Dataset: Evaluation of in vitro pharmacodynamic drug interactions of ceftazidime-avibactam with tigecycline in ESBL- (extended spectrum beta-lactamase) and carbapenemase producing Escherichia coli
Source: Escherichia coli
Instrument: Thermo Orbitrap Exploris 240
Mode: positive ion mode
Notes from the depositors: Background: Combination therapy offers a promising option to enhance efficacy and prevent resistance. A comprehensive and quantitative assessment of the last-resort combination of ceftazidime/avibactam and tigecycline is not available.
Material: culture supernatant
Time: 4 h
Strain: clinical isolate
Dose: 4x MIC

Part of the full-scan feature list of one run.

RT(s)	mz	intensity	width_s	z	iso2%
101	378.2013	6.0e5	3	-	-
101	195.0763	6.0e5	6	-	-
101	223.1076	5.7e5	4	-	-
101	300.1339	5.6e5	3	-	-
101	156.0766	5.4e5	7	-	-
102	197.1283	6.1e6	4	1	-
102	328.1865	4.9e6	6	-	-
102	390.2021	4.4e6	4	-	-
102	211.1076	3.9e6	4	-	-
102	150.0581	3.5e6	26	-	-
102	620.3647	3.2e6	5	1	-
102	247.1110	3.2e6	4	-	-
102	490.3103	3.1e6	4	-	-
102	229.1181	2.8e6	10	-	-
102	201.1232	2.7e6	5	-	-
102	290.1133	2.6e6	3	-	-
102	600.3960	2.4e6	4	1	-
102	669.4173	2.3e6	5	1	-
102	189.1021	2.2e6	6	-	-
102	183.1127	2.2e6	4	-	-
102	327.1336	2.1e6	4	-	-
102	683.4332	2.1e6	5	1	-
102	685.4491	1.9e6	5	-	-
102	455.3224	1.8e6	4	-	-
102	277.1544	1.8e6	4	-	-
102	242.1497	1.8e6	6	-	-
102	364.1843	1.5e6	4	-	-
102	782.5011	1.5e6	3	-	-
102	699.4641	1.5e6	4	-	-
102	365.1704	1.4e6	4	-	-
102	228.1341	1.3e6	6	-	-
102	618.3518	1.2e6	5	-	-
102	337.2232	1.1e6	7	-	-
102	287.1599	9.8e5	5	-	-
102	380.1579	9.3e5	4	-	-
102	592.3447	9.3e5	4	-	-
102	187.1076	8.4e5	5	-	-
102	322.1762	8.0e5	4	-	-
102	657.4177	7.4e5	4	-	-
102	231.1126	6.8e5	6	-	-
102	443.2495	6.8e5	9	-	-
102	471.2810	6.2e5	6	-	-
102	634.3800	5.6e5	5	-	-
103	181.0970	5.7e6	4	1	-
103	489.2735	3.7e6	5	1	-
103	443.3227	2.5e6	4	-	-
103	572.3649	2.3e6	6	1	-
103	126.0548	2.2e6	5	-	-
103	552.3750	1.7e6	6	1	-
103	482.2969	1.6e6	4	-	-
103	60.0443	1.1e6	16	-	-
103	452.2766	7.9e5	5	-	-
103	233.0953	7.0e5	6	-	-
103	466.2927	6.7e5	5	-	-
103	371.2077	4.9e5	5	-	-
104	185.0919	5.9e6	4	1	-
104	171.1491	1.6e6	44	-	-
104	169.1334	8.2e5	7	-	-
104	330.2294	6.4e5	19	-	-
105	227.1025	4.3e6	6	1	-
105	209.0919	3.0e6	6	-	-
105	782.5372	2.0e6	8	1	-
105	784.5534	2.0e6	8	1	12
105	195.1127	1.5e6	26	-	-
105	686.4881	1.2e6	7	-	-
105	245.1960	8.2e5	11	-	-
105	688.5043	8.1e5	7	-	-
105	303.1548	7.1e5	4	-	-
105	683.4691	5.6e5	5	-	-
106	406.1970	4.8e6	8	1	-
106	382.1395	4.0e6	6	1	-
106	768.5215	2.4e6	14	1	-
106	655.4380	1.1e6	13	1	-
106	364.1287	1.1e6	5	-	-
106	626.3175	6.5e5	5	-	-
106	383.2286	5.8e5	8	-	-
106	263.1497	5.6e5	6	-	-
106	226.1185	5.4e5	5	-	-
106	220.1179	5.4e5	7	-	-
107	881.6054	1.2e6	7	1	-
107	245.1921	1.1e6	10	-	-
107	560.4011	1.0e6	17	-	-
107	650.3751	8.6e5	5	1	-
107	156.1130	6.1e5	5	-	-
108	245.1938	1.1e6	32	-	-
108	129.0657	8.1e5	5	-	-
108	351.1547	6.0e5	6	-	-
108	573.3484	5.2e5	13	-	-
109	132.1017	6.2e6	9	-	-
109	643.4380	1.4e6	16	1	-
109	175.1075	6.4e5	16	-	-
109	247.1899	6.1e5	23	-	-
109	754.5057	4.9e5	15	-	-
110	272.1603	2.5e6	17	1	-
110	459.2598	1.2e6	29	-	-
110	192.1018	1.0e6	7	-	-
110	483.2600	6.7e5	6	1	-
111	360.1585	5.5e6	8	1	8
111	227.0813	1.9e6	6	-	-
111	604.3366	1.8e6	9	1	-
111	516.3386	7.8e5	9	-	-
111	71.0854	5.8e5	4	-	-
111	218.1022	1.6e6	14	-	-
111	179.1177	1.6e6	6	-	-
111	489.2736	9.5e5	5	-	-
111	167.1177	9.1e5	10	-	-
112	137.1071	1.7e6	9	1	-
112	352.1323	5.7e5	8	-	-
113	101.1072	1.8e6	7	-	-
113	149.1071	1.2e6	9	-	-
113	602.2844	8.0e5	9	-	-
113	267.1703	5.0e5	6	-	-
114	473.2755	2.6e6	13	-	-
114	323.1387	2.1e6	6	1	-
114	195.0763	1.8e6	5	-	-
114	510.3281	1.6e6	39	-	-
114	479.2626	1.4e6	13	-	-
114	400.2551	1.0e6	8	-	-
114	378.1485	9.6e5	6	-	-
114	756.5219	9.1e5	16	1	-
114	212.1028	8.4e5	6	-	-
114	691.4496	8.1e5	9	1	-
114	541.4067	6.1e5	5	-	-
115	105.0697	5.0e6	5	1	-
115	122.0963	4.1e6	5	1	-
115	463.2887	2.3e6	15	1	-
115	302.1133	2.1e6	7	1	-
115	564.3020	6.5e5	7	-	-
115	434.2395	5.8e5	7	-	-
116	320.1238	5.2e6	7	1	-
117	378.2385	1.1e6	7	1	-
117	590.3294	9.6e5	14	1	-
117	507.2421	9.3e5	12	-	-
117	315.2104	7.5e5	24	-	-
117	474.2791	7.0e5	11	-	-
117	503.2166	5.3e5	14	-	-
117	511.3315	5.2e5	29	-	-
118	245.1494	5.1e6	15	-	-
118	227.1026	3.1e6	8	1	-
118	113.1072	5.7e5	8	-	-
119	340.1864	4.0e6	17	1	-
119	584.3646	3.9e6	9	1	-
119	471.2446	2.5e6	32	-	-
119	399.2599	9.9e5	47	1	-
119	487.3121	9.9e5	12	-	-
119	582.3123	8.8e5	11	1	-
119	175.0865	6.5e5	7	-	-
119	469.2290	5.5e5	7	-	-
120	473.2967	8.4e5	13	1	-
120	681.4170	7.7e5	11	1	-
120	568.3331	5.8e5	14	-	-
120	201.1596	5.3e5	7	-	-
121	120.0806	1.8e6	18	-	-
121	251.1570	7.6e5	19	-	-
121	246.1527	6.6e5	14	-	-
121	429.2340	5.3e5	13	-	-
121	244.2019	5.2e5	5	-	-
122	132.1017	6.0e6	7	-	-
122	472.2480	6.2e5	20	-	-
122	587.3838	6.2e5	12	-	-
123	719.4692	1.0e6	9	-	-
123	346.1430	8.2e5	15	-	-
123	305.1704	7.9e5	17	-	-
123	87.0996	6.3e5	25	-	-
123	321.1112	5.2e5	7	-	-
124	215.1389	5.7e6	40	-	-
124	366.2358	3.2e6	12	-	-
124	440.1812	1.6e6	9	1	-
124	298.1758	1.3e6	11	-	-
124	97.0759	1.2e6	4	-	-
124	314.1709	9.7e5	16	-	-
124	339.1660	9.5e5	21	1	-
124	371.2073	8.5e5	10	-	-
124	226.1185	8.1e5	7	-	-
124	344.2339	6.2e5	6	-	-
124	86.0640	5.6e5	6	-	-
124	585.4326	5.3e5	10	-	-
124	390.1767	4.9e5	6	-	-
124	323.1388	1.5e6	7	-	-
125	671.4694	4.0e6	17	1	7
125	273.1266	1.1e6	9	1	-
125	720.4723	6.4e5	6	-	-
125	76.3894	6.0e5	7	-	-
125	675.4636	5.7e5	10	-	-
125	606.3863	5.0e5	15	-	-
126	572.4010	6.5e6	12	1	-
126	594.3965	5.8e6	10	1	6
126	659.4694	4.2e6	11	1	10
126	588.4322	4.1e6	11	1	-
126	709.4823	3.5e6	6	1	-
126	293.1129	3.2e6	6	1	-
126	345.2512	3.0e6	10	-	-
126	382.2098	2.8e6	10	1	-
126	165.1021	1.7e6	8	-	-
126	326.2433	9.9e5	9	-	-
126	367.2391	8.1e5	8	-	-
126	725.4559	7.2e5	8	-	-
127	574.4171	3.9e6	9	-	-
127	72.0806	3.9e6	7	-	-
127	86.0948	2.7e6	12	-	-
